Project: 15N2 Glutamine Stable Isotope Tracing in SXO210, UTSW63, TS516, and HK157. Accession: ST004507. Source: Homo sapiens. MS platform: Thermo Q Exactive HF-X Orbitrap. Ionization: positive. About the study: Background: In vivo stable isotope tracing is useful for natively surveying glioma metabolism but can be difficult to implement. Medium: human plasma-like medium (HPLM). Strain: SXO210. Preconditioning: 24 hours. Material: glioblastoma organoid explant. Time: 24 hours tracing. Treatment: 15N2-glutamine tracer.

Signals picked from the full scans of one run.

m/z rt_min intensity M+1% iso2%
146.117 4.47 3.9e4 - -
414.268 4.47 3.8e4 - -
318.279 4.47 3.7e4 - -
458.294 4.47 3.6e4 - -
225.259 4.49 1.3e5 - -
160.113 4.49 1.3e5 - -
296.168 4.49 1.2e5 - -
214.154 4.49 8.0e4 - -
144.102 4.49 6.6e4 - -
154.122 4.49 5.3e4 - -
338.883 4.49 5.1e4 - -
280.096 4.49 4.5e4 - -
157.097 4.49 4.4e4 - -
213.094 4.49 3.8e4 - -
182.117 4.51 2.3e5 - -
166.086 4.51 1.0e5 - -
135.114 4.51 9.1e4 - -
212.164 4.51 6.9e4 - -
200.164 4.51 5.9e4 - -
300.469 4.51 5.2e4 - -
142.086 4.51 5.2e4 - -
206.066 4.51 4.6e4 - -
127.050 4.51 4.4e4 - -
244.208 4.51 3.9e4 - -
396.167 4.51 3.7e4 - -
269.100 4.51 3.6e4 - -
216.979 4.51 3.5e4 - -
542.423 4.51 3.5e4 - -
126.066 4.51 3.4e4 - -
380.172 4.51 3.1e4 - -
134.121 4.53 3.3e5 17 -
134.146 4.53 1.9e5 - -
225.256 4.53 1.7e5 - -
134.122 4.53 1.4e5 - -
104.016 4.53 1.1e5 - -
276.983 4.53 1.1e5 - -
239.148 4.53 9.6e4 - -
134.123 4.53 9.2e4 - -
229.198 4.53 6.8e4 - -
162.112 4.53 6.8e4 - -
372.077 4.53 5.6e4 - -
134.126 4.53 5.3e4 - -
436.252 4.53 4.6e4 - -
137.058 4.53 4.2e4 - -
211.169 4.53 4.1e4 - -
83.061 4.53 4.0e4 - -
83.046 4.53 3.9e4 - -
513.943 4.53 3.8e4 - -
260.906 4.53 3.7e4 - -
271.166 4.53 3.4e4 - -
698.251 4.53 3.4e4 - -
288.180 4.53 3.3e4 - -
137.065 4.55 1.4e5 - -
313.175 4.55 8.3e4 - -
518.898 4.55 5.0e4 - -
260.185 4.57 4.7e4 - -
245.136 4.57 4.2e4 - -
291.252 4.57 3.2e4 - -
270.154 4.59 2.7e5 - -
275.109 4.59 9.2e4 - -
117.066 4.59 4.9e4 - -
388.252 4.59 4.3e4 - -
422.182 4.59 3.4e4 - -
291.083 4.59 3.2e4 - -
290.231 4.61 2.5e5 16 -
126.055 4.61 8.7e4 - -
160.096 4.61 6.8e4 - -
213.112 4.61 5.8e4 - -
216.159 4.61 5.6e4 - -
239.138 4.61 4.0e4 - -
503.375 4.61 3.9e4 - -
164.128 4.63 3.0e5 - -
129.065 4.63 5.3e4 - -
253.127 4.65 3.2e5 - -
187.126 4.65 1.7e5 - -
128.953 4.65 1.7e5 - -
230.192 4.65 9.5e4 - -
100.039 4.65 5.6e4 - -
203.183 4.65 5.6e4 - -
242.174 4.65 4.3e4 - -
433.329 4.65 4.2e4 - -
634.450 4.65 3.7e4 - -
338.289 4.65 3.5e4 - -
534.872 4.65 3.1e4 - -
170.117 4.67 6.8e5 - -
232.153 4.67 2.9e5 - -
311.159 4.67 1.2e5 - -
107.085 4.67 9.0e4 - -
125.096 4.67 7.3e4 - -
297.159 4.67 6.9e4 - -
175.090 4.67 5.0e4 - -
404.175 4.67 4.4e4 - -
459.349 4.67 3.2e4 - -
356.069 4.67 3.0e4 - -
188.128 4.69 4.1e5 - -
233.914 4.69 9.7e4 - -
70.065 4.69 7.0e4 - -
152.022 4.69 6.6e4 - -
274.164 4.69 3.4e4 - -
180.101 4.71 2.7e5 - -
142.122 4.71 2.3e5 - -
115.063 4.71 1.7e5 - -
145.133 4.71 9.1e4 - -
168.068 4.71 8.4e4 - -
301.186 4.71 7.8e4 - -
110.060 4.71 7.6e4 - -
157.097 4.71 5.9e4 - -
98.071 4.71 5.7e4 - -
690.496 4.71 4.2e4 - -
442.856 4.71 3.5e4 - -
115.086 4.73 2.7e5 - -
136.048 4.73 1.1e5 - -
117.102 4.73 7.3e4 - -
171.120 4.73 6.8e4 - -
166.107 4.73 5.8e4 - -
212.152 4.73 4.6e4 - -
246.133 4.73 4.1e4 - -
748.538 4.73 4.0e4 - -
158.081 4.73 3.8e4 - -
124.112 4.75 9.3e4 - -
122.096 4.75 3.5e4 - -
73.028 4.75 3.3e4 - -
194.081 4.75 3.1e4 - -
104.070 4.76 6.4e5 - -
188.091 4.76 3.0e5 - -
210.109 4.76 2.7e5 - -
210.133 4.76 1.3e5 - -
160.133 4.76 8.7e4 - -
153.091 4.76 6.3e4 - -
194.084 4.76 6.1e4 - -
167.081 4.76 5.5e4 - -
226.083 4.76 5.4e4 - -
448.116 4.76 4.8e4 - -
314.146 4.76 3.8e4 - -
152.107 4.76 3.5e4 - -
244.932 4.76 3.3e4 - -
469.233 4.78 4.4e5 33 -
235.120 4.78 4.1e5 24 -
93.045 4.78 3.0e5 - -
225.257 4.78 1.4e5 - -
250.145 4.78 1.2e5 - -
154.044 4.78 7.8e4 - -
126.066 4.78 5.7e4 - -
101.060 4.78 5.3e4 - -
225.042 4.78 3.6e4 - -
108.044 4.78 3.3e4 - -
496.419 4.78 3.2e4 - -
326.279 4.78 3.1e4 - -
573.438 4.78 3.0e4 - -
325.153 4.80 1.1e5 - -
118.084 4.80 8.8e4 - -
212.088 4.80 8.2e4 - -
210.073 4.80 5.8e4 - -
126.091 4.80 3.7e4 - -
237.195 4.80 3.5e4 - -
308.279 4.80 3.2e4 - -
423.181 4.82 5.9e4 - -
226.143 4.82 5.0e4 - -
142.086 4.82 4.9e4 - -
202.143 4.82 4.8e4 - -
98.060 4.82 4.3e4 - -
134.081 4.82 3.7e4 - -
152.047 4.84 2.0e5 - -
184.205 4.84 5.5e4 - -
226.190 4.84 5.0e4 - -
391.282 4.84 4.5e4 - -
212.103 4.84 3.9e4 - -
114.091 4.86 7.2e5 - -
107.967 4.86 3.2e4 - -
212.098 4.88 1.8e5 - -
556.439 4.88 3.3e4 - -
275.109 4.90 3.4e4 - -
127.050 4.90 3.4e4 - -
621.364 4.92 8.6e4 26 -
445.163 4.92 5.6e4 - -
200.033 4.94 3.8e4 - -
154.086 4.94 3.7e4 - -
152.948 4.94 3.3e4 - -
419.275 4.96 5.7e4 - -
567.314 4.96 3.5e4 - -
221.149 4.96 3.4e4 - -
102.066 4.98 3.4e5 - -
121.072 4.98 3.3e5 - -
140.143 4.98 1.7e5 - -
212.100 4.98 1.2e5 - -
397.220 4.98 3.1e4 - -
156.042 5.00 5.5e4 - -
189.113 5.00 3.5e4 - -
620.361 5.02 1.7e5 - -
252.048 5.02 6.4e4 - -
126.127 5.02 6.3e4 - -
276.180 5.02 5.6e4 - -
422.182 5.02 3.5e4 - -
284.609 5.04 8.9e4 - -
120.102 5.04 5.1e4 - -
175.001 5.06 5.6e5 - -
73.028 5.06 3.9e4 - -
603.334 5.06 3.6e4 - -
459.349 5.06 3.0e4 - -
146.117 5.08 5.5e5 - -
